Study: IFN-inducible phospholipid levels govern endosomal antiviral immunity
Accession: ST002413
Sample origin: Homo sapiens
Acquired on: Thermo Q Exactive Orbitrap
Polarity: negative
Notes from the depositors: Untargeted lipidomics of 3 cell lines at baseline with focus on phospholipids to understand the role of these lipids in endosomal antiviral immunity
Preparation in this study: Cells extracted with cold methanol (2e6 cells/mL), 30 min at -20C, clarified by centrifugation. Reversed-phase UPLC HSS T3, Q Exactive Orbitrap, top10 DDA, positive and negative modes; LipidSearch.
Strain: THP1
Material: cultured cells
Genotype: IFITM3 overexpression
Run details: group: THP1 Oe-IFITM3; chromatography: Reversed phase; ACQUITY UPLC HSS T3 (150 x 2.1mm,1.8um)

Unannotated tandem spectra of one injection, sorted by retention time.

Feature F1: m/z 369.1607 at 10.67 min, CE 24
61.987;1.00|92.073;0.24|183.134;0.19|221.222;0.18|295.092;0.18|
311.170;0.72|329.177;0.17

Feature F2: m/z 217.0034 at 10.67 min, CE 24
59.013;0.46|59.015;0.07|61.987;0.62|92.075;0.08|125.891;0.11|
170.887;0.55|171.885;1.00|174.992;0.23|215.010;0.13|217.003;0.19

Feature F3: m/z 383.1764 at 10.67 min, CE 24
59.013;1.00|61.987;0.23|92.075;0.22|92.875;0.11|276.234;0.13|
297.154;0.41|323.155;0.34|325.186;0.20

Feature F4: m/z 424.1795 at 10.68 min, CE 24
54.067;0.10|61.987;0.31|92.074;0.63|119.945;0.15|244.082;0.14|
256.285;0.14|339.200;1.00|340.204;0.28|401.110;0.16

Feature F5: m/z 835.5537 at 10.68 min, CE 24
61.987;1.00|63.936;0.44|206.024;0.65|209.817;0.57|222.868;0.58|
297.280;0.91|327.233;0.70|733.861;0.59

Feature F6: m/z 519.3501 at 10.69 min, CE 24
60.901;0.12|61.987;0.27|63.936;0.14|92.073;0.28|92.078;0.22|
162.194;0.18|165.185;0.15|266.787;0.16|383.120;0.18|459.330;1.00|
460.333;0.29|517.368;0.21

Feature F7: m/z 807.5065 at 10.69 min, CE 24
141.026;0.52|241.014;0.60|250.800;0.44|628.523;0.64|807.511;1.00

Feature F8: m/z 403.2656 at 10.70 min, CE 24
61.987;0.23|87.124;0.12|92.074;0.26|105.956;0.15|133.865;0.13|
176.162;0.15|269.034;0.38|270.035;0.17|403.264;1.00

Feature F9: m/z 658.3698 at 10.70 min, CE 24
61.987;1.00|92.072;0.14|92.077;0.11|115.997;0.08|137.176;0.08|
326.697;0.10

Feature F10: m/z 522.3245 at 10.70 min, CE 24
53.013;0.05|61.987;1.00|69.063;0.07|92.073;0.19|92.078;0.10|
103.857;0.07|375.230;0.07|391.235;0.28|425.461;0.07

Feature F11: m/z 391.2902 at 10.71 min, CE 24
59.013;1.00|60.016;0.02

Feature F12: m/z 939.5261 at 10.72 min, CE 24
83.038;0.05|92.072;0.10|92.077;0.13|241.012;0.18|255.233;0.14|
303.234;0.26|391.226;0.13|450.396;0.07|553.280;0.17|571.293;0.06|
613.340;0.07|624.362;0.07|714.186;0.07|857.522;1.00|858.521;0.44|
931.795;0.07

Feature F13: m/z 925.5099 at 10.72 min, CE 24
92.075;0.35|118.050;0.11|241.012;0.36|255.234;0.23|303.234;0.22|
316.916;0.11|491.474;0.12|647.761;0.14|857.521;1.00|858.522;0.32

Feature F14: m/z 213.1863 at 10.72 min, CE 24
59.012;0.08|61.987;0.21|92.071;0.06|92.076;0.09|167.872;0.08|
168.989;0.12|178.856;0.05|180.033;0.08|180.858;0.10|197.992;0.15|
213.186;1.00

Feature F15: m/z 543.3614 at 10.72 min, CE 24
50.062;0.11|50.925;0.11|61.987;0.72|83.024;1.00|92.073;0.24|
92.078;0.16|325.181;0.15|424.059;0.13

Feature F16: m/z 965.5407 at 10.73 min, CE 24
91.877;0.13|177.202;0.12|241.012;0.22|255.237;0.14|281.250;0.14|
303.235;0.21|415.084;0.15|442.932;0.20|617.092;0.13|883.536;1.00|
884.534;0.45

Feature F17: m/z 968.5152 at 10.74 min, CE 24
92.074;0.13|104.092;0.11|241.012;0.36|281.249;0.14|303.233;0.24|
397.724;0.12|883.536;1.00|884.543;0.66|885.547;0.25

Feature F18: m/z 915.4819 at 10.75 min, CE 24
74.973;0.38|104.052;0.39|166.213;0.47|257.929;0.53|351.048;0.43|
352.901;0.51|371.457;0.53|379.402;0.49|392.730;0.44|461.275;0.50|
533.822;0.51|552.828;0.46|667.329;0.50|694.419;0.47|833.520;0.96|
857.510;1.00

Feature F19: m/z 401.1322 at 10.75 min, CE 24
50.048;0.16|92.075;0.19|197.111;0.15|218.118;0.19|242.736;0.18|
242.905;0.16|269.035;1.00|270.036;0.21

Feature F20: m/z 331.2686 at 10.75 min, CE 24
120.831;0.18|132.969;0.20|144.895;0.19|272.704;0.24|298.259;0.25|
331.268;1.00

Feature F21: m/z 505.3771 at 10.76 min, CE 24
53.939;0.02|59.013;1.00|68.015;0.03|171.828;0.03|275.077;0.03|
349.879;0.02|389.172;0.03|445.354;0.11|446.359;0.04|450.442;0.03|
459.328;0.28|460.331;0.08

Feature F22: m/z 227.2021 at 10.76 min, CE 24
59.013;0.03|61.987;0.15|65.057;0.03|115.099;0.03|227.202;1.00

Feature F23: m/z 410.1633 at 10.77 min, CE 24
61.987;0.23|71.971;0.09|90.871;0.10|92.076;0.24|156.971;0.09|
166.799;0.10|228.932;0.13|241.216;0.15|254.733;0.12|325.184;1.00|
326.189;0.29

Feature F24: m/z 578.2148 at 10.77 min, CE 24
59.045;0.13|61.987;1.00|63.944;0.10|161.048;0.12|177.785;0.13

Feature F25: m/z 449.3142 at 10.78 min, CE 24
60.085;0.45|92.076;1.00|118.994;0.57|157.814;0.50|161.147;0.54

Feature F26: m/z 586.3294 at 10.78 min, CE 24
61.987;1.00|140.942;0.04|197.252;0.04|212.054;0.03|250.990;0.04|
392.240;0.04|394.997;0.04

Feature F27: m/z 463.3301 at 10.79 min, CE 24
59.013;1.00|61.987;0.37|92.077;0.12|137.870;0.05|149.047;0.06|
459.685;0.06|461.335;0.10

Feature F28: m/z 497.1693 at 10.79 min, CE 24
61.987;0.13|93.112;0.14|139.098;0.15|171.983;0.20|190.243;0.14|
497.168;1.00

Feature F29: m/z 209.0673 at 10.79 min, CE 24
61.987;0.48|90.922;0.18|92.076;0.31|96.946;0.14|119.961;0.46|
127.000;0.24|180.939;0.18|191.056;0.41|207.012;0.43|209.067;1.00

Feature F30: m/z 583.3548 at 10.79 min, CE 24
61.987;0.37|140.066;0.23|145.992;0.20|380.075;0.25|391.234;1.00|
392.241;0.29
